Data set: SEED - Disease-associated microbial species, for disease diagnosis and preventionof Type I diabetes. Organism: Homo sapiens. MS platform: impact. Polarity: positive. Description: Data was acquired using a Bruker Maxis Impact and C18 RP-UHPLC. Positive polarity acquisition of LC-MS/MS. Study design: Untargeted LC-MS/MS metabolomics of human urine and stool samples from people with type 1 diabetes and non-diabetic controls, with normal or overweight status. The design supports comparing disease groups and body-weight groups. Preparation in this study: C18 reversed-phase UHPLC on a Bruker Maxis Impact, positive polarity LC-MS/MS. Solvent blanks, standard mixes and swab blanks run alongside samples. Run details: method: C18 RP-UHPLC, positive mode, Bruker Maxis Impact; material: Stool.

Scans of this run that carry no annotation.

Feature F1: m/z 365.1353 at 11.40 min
**+++ (33-100%)** 90.9764 365.1360
**++ (8-33%)** 158.9631 226.9495 243.1006
**+ (0-8%)** 105.0307 161.0149 163.0753 363.2047

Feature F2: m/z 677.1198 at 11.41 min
**+++ (33-100%)** 337.1039 365.1348 677.1222
**++ (8-33%)** 226.9506 265.9612 366.1395 409.2666 447.2917 663.4543 673.9525 674.2076 674.4570 674.7061 674.9549

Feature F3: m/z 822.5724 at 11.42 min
**+++ (33-100%)** 822.5718
**+ (0-8%)** 667.4573 667.7881 668.1199 685.4346 798.2125 798.5479 798.8878 799.2312 799.5543 802.0334 802.2916 802.5398 803.0441

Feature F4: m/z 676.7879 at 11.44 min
**+++ (33-100%)** 337.1030 365.1352 676.7873
**++ (8-33%)** 226.9511 366.1393 673.9558 674.2040 674.4562 674.7068
**+ (0-8%)** 265.9634 389.2515 409.2661 467.3066 662.9504

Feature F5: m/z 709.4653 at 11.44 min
**+++ (33-100%)** 365.1357 686.8044 687.1385 687.4735
**++ (8-33%)** 366.1375 667.4556 667.7913 668.1221 686.1314 687.8057 688.1412 707.4874
**+ (0-8%)** 668.4571 686.4631

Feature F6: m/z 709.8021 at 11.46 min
**+++ (33-100%)** 686.8033 687.1377 687.4714 687.8073
**++ (8-33%)** 365.1348 667.4567 667.7916 668.1265 688.1407 707.4906
**+ (0-8%)** 366.1382 686.1337 686.4655 706.4722

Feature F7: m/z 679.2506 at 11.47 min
**+++ (33-100%)** 337.1036 365.1358 676.7883 677.1223 677.4558
**++ (8-33%)** 338.1069 366.1389 409.2660
**+ (0-8%)** 438.2919 447.2941 467.3083 661.4498 663.4550 677.7098

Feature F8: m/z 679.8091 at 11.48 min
**+++ (33-100%)** 337.1042 365.1355 676.7869 677.1229 677.4573
**++ (8-33%)** 338.1073 366.1393 409.2661 438.2885 447.2898 467.3096 677.7905 678.1262
**+ (0-8%)** 496.3308

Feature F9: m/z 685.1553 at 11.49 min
**+++ (33-100%)** 667.4561 667.7908
**++ (8-33%)** 409.2668 438.2870 447.2943 467.3092 505.3342 668.1265 682.6160 683.4174
**+ (0-8%)** 621.4168 679.4619 681.9427 682.2056

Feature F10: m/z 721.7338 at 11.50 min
**+++ (33-100%)** 721.7371
**++ (8-33%)** 226.9488 667.4549 667.7920 685.4375 686.8043 687.1360 687.4773 718.4896 719.4979 719.8284 720.1515
**+ (0-8%)** 718.8186 719.5753

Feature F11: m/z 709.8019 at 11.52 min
**+++ (33-100%)** 686.8029 687.1384 687.4726
**++ (8-33%)** 365.1362 687.8073 688.1407
**+ (0-8%)** 686.4675 688.4773 707.4909

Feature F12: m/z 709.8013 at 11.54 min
**+++ (33-100%)** 686.8033 687.1379 687.4724 687.8066
**++ (8-33%)** 365.1346 688.1414
**+ (0-8%)** 688.4742 707.4896

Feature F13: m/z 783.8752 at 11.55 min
**+++ (33-100%)** 783.8750
**+ (0-8%)** 686.8065 764.1982 764.5321 765.1975 769.0139 769.2683 769.5237 780.0201 780.2729 780.5186 780.7737 781.0237 781.5261

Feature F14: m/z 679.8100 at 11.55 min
**+++ (33-100%)** 337.1045 365.1350
**++ (8-33%)** 338.1067 366.1391 380.2450 409.2670 438.2893 438.7896 447.2928 467.3065 496.3281 676.7866 677.1211 677.4574

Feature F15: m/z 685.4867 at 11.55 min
**+++ (33-100%)** 389.2489 409.2684 438.2875 447.2936 467.3080 496.3298 505.3358 525.3517 563.3773 621.4199 667.4562 667.7880 668.1299 679.4612

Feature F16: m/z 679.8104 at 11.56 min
**+++ (33-100%)** 337.1036 365.1349
**++ (8-33%)** 366.1376 380.2452 389.2519 409.2669 438.2878 447.2915 467.3097 496.3298 525.3530 676.7902 677.1232 677.4575

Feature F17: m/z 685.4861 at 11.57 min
**+++ (33-100%)** 389.2484 409.2674 438.2865 447.2935 467.3085 496.3297 505.3353 563.3719 667.4547 667.7885 679.4610 681.9134 682.6080 683.4104

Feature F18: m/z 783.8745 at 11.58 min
**+++ (33-100%)** 783.8746
**+ (0-8%)** 525.3530 687.1365 687.4740 764.5262 764.8644 769.2683 769.5161 769.7699 780.0217 780.2714 780.5220 780.7732 781.0125

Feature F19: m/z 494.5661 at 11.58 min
**+++ (33-100%)** 494.5655
**++ (8-33%)** 90.9770 158.9640 226.9496 492.5485
**+ (0-8%)** 270.3147 491.5032

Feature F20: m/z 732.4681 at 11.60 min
**+++ (33-100%)** 686.8033 687.1384 687.4717 687.8085 730.4926
**++ (8-33%)** 688.1442 730.1608 730.8260
**+ (0-8%)** 226.9505 688.4713 729.2343 729.4908 729.8287

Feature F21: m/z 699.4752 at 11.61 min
**+++ (33-100%)** 226.9513 696.1351 696.4716 696.8037 697.1395 699.4720
**++ (8-33%)** 158.9639 389.2513 447.2935 467.3102 563.3759 621.4166 679.4589 697.4692

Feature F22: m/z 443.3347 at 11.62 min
**+++ (33-100%)** 443.3346
**+ (0-8%)** 179.0684 259.0345 315.0998 333.1098 337.1089 371.1577 389.1682 441.3156

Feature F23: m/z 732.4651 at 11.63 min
**+++ (33-100%)** 686.8050 687.1375 687.4720 730.1594 730.4954
**++ (8-33%)** 687.8059 688.1405 730.8301
**+ (0-8%)** 226.9508 688.4786 706.4802 706.8190

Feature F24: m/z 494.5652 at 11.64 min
**+++ (33-100%)** 494.5669
**++ (8-33%)** 90.9766 158.9626 492.5524
**+ (0-8%)** 226.9516 270.3190 452.4789 492.4603

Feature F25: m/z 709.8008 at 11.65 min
**+++ (33-100%)** 686.8043 687.1385 687.4724 687.8066
**++ (8-33%)** 688.1431
**+ (0-8%)** 365.1347 688.4755 706.1513 706.4858 706.8189 707.4878

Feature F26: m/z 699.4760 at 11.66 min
**+++ (33-100%)** 226.9504 696.1372 696.4703 696.8051 699.4716
**++ (8-33%)** 158.9647 447.2918 621.4205 679.4619 697.1387 697.4724
**+ (0-8%)** 389.2503 409.2650 467.3091

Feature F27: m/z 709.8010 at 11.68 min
**+++ (33-100%)** 686.8038 687.1379 687.4731 687.8071
**++ (8-33%)** 688.1424 706.1492 706.4854 706.8212
**+ (0-8%)** 365.1362 688.4744 707.1553 707.4901

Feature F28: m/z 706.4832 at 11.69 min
**+++ (33-100%)** 686.8038 687.1381 687.4722
**++ (8-33%)** 687.8071 688.1413 706.4850
**+ (0-8%)** 365.1346

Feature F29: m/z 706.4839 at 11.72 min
**+++ (33-100%)** 686.8032 687.1387 687.4727
**++ (8-33%)** 687.8068 706.4858
**+ (0-8%)** 226.9508 365.1374 688.1429

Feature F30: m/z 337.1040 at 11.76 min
**+++ (33-100%)** 337.1036
**++ (8-33%)** 335.1828
**+ (0-8%)** 267.1571 292.0980 320.0860

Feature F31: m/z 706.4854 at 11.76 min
**+++ (33-100%)** 686.8038 687.1386 687.4725 706.4855
**++ (8-33%)** 687.8073
**+ (0-8%)** 226.9511 365.1349 688.1422 688.4693 688.7146

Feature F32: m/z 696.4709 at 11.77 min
**+++ (33-100%)** 696.4697
**++ (8-33%)** 467.3089 677.4525 677.7062 677.9597 692.9765
**+ (0-8%)** 226.9528 380.2459 409.2667 447.2890 496.3247 505.3332 629.4544 693.4690

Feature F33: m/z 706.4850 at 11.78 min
**+++ (33-100%)** 686.8037 687.1379 706.4857
**++ (8-33%)** 687.4715 687.8071
**+ (0-8%)** 226.9509 365.1346 688.1398 688.4673 688.7149

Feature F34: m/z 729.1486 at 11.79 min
**+++ (33-100%)** 687.1375 706.1506 706.4855 706.8204 725.5893 726.5926
**++ (8-33%)** 686.8031 687.4742 705.4814 705.8105 707.1536 707.4903 710.7303 727.5981

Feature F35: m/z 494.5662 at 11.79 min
**+++ (33-100%)** 494.5656
**++ (8-33%)** 90.9762 158.9638 226.9510 492.5513
**+ (0-8%)** 242.2857 270.3138 492.4605

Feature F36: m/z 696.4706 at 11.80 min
**+++ (33-100%)** 696.4697
**++ (8-33%)** 467.3131 677.4529 677.7122 677.9573
**+ (0-8%)** 226.9492 351.2259 380.2474 389.2547 409.2635 438.2907 467.8116 678.2087 692.9762

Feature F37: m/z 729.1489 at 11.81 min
**+++ (33-100%)** 706.1511 706.4854 706.8198 725.5909 726.5919
**++ (8-33%)** 686.8043 687.1371 687.4728 707.1547 707.4900 727.5961
**+ (0-8%)** 707.8240 710.7264 710.9814

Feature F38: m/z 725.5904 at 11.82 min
**+++ (33-100%)** 706.1509 706.4843 706.8201 725.5896
**++ (8-33%)** 707.1537 707.4883
**+ (0-8%)** 687.1381 705.8113 710.7260 710.9780 721.9901 722.2375 722.4814 723.9946

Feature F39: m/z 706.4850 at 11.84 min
**+++ (33-100%)** 706.4850
**++ (8-33%)** 686.8024
**+ (0-8%)** 226.9513 365.1356 687.1378 687.4706 687.8069 688.1401 688.4677 688.7155 688.9675

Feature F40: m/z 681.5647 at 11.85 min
**+++ (33-100%)** 337.1041 365.1352 681.5639
**++ (8-33%)** 366.1387 677.9608
**+ (0-8%)** 338.1086 380.2449 389.2532 409.2684 438.2865 467.3115 678.2083 678.4595 679.5524

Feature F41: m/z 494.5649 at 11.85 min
**+++ (33-100%)** 494.5649
**++ (8-33%)** 90.9762 158.9637 226.9503 492.5483
**+ (0-8%)** 242.2790 270.3132 491.5055

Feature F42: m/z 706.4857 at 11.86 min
**+++ (33-100%)** 706.4855
**+ (0-8%)** 226.9501 365.1346 686.8021 687.1368 687.4716 687.8092 688.7137

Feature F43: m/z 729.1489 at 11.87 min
**+++ (33-100%)** 706.1508 706.4852 706.8190 707.1532
**++ (8-33%)** 707.4890 725.5895 726.5954
**+ (0-8%)** 707.8214 725.4955 727.5944

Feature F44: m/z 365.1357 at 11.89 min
**+++ (33-100%)** 90.9768 365.1345
**++ (8-33%)** 158.9646 226.9514
**+ (0-8%)** 161.0157 163.0752 243.1004 363.2073

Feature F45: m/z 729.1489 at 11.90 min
**+++ (33-100%)** 706.1516 706.4865 706.8204
**++ (8-33%)** 707.1559 707.4895 725.5904 726.5939
**+ (0-8%)** 707.8228 725.4975

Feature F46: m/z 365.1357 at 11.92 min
**+++ (33-100%)** 90.9771 365.1347
**++ (8-33%)** 158.9647 226.9524
**+ (0-8%)** 243.0970 363.1784 363.2173

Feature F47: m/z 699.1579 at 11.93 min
**+++ (33-100%)** 226.9512 380.2452 409.2671 438.2898 438.7898 447.2929 467.3088 496.3318 496.8344 525.3505 554.3736
**++ (8-33%)** 117.0908 158.9633 389.2502

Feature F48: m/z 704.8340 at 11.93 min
**+++ (33-100%)** 226.9509 365.1351 688.7177
**++ (8-33%)** 158.9639 362.9256 438.2891 496.3301 686.8025 687.1364 687.4725 688.4642 688.9703 701.2651 701.4738

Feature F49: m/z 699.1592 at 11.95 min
**+++ (33-100%)** 226.9512 380.2456 389.2483 409.2676 438.2871 438.7900 447.2924 467.3061 496.3307
**++ (8-33%)** 351.2239 467.8099 505.3352 525.3502 554.3729

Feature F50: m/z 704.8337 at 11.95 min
**+++ (33-100%)** 226.9504 365.1341
**++ (8-33%)** 362.9256 380.2453 409.2677 438.2852 447.2932 467.3065 496.3311 679.4600 687.1393 688.7177 688.9686 703.2154

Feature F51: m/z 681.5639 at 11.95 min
**+++ (33-100%)** 337.1050 365.1355 681.5648
**++ (8-33%)** 366.1377 677.9595
**+ (0-8%)** 226.9507 338.1087 367.1409 677.7139 678.2102 678.4620 679.4584

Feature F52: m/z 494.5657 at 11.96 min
**+++ (33-100%)** 494.5663
**++ (8-33%)** 158.9636 226.9502 492.5502
**+ (0-8%)** 90.9772 242.2818 491.5318 492.4532

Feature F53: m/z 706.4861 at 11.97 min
**+++ (33-100%)** 706.4863
**+ (0-8%)** 365.1361

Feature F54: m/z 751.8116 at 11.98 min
**+++ (33-100%)** 706.1515 706.4869 706.8205
**++ (8-33%)** 703.5255 707.1570 707.4883 749.5035 749.8436 750.1747
**+ (0-8%)** 704.5269 707.8199 725.8361 735.9988 736.2446

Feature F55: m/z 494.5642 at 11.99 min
**+++ (33-100%)** 494.5658
**++ (8-33%)** 90.9771 158.9633 226.9524 492.5507
**+ (0-8%)** 242.2827 270.3132 491.4949 492.4543

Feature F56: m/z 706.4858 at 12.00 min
**+++ (33-100%)** 706.4855
**+ (0-8%)** 365.1353

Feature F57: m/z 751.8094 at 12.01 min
**+++ (33-100%)** 706.1509 706.4854 706.8209
**++ (8-33%)** 703.5269 707.1543 707.4906 725.8309 749.5065 749.8416 750.1764
**+ (0-8%)** 704.5261 726.1663 736.2437 736.4934

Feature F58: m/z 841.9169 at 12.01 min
**+++ (33-100%)** 841.9177
**++ (8-33%)** 226.9515
**+ (0-8%)** 158.9657 294.9375 362.9265 430.9131 703.5232 706.1555 706.4913 706.8160 783.8725 817.5593 817.9018 839.5694

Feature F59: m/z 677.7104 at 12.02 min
**+++ (33-100%)** 337.1051 365.1350
**++ (8-33%)** 338.1075 366.1384 677.7090
**+ (0-8%)** 158.9638 226.9512

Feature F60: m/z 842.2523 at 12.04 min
**+++ (33-100%)** 842.2534
**++ (8-33%)** 226.9498 362.9270
**+ (0-8%)** 158.9657 294.9417 430.9139 703.5291 704.5336 706.1572 706.4854 817.8920 818.2335 839.5709 840.5791
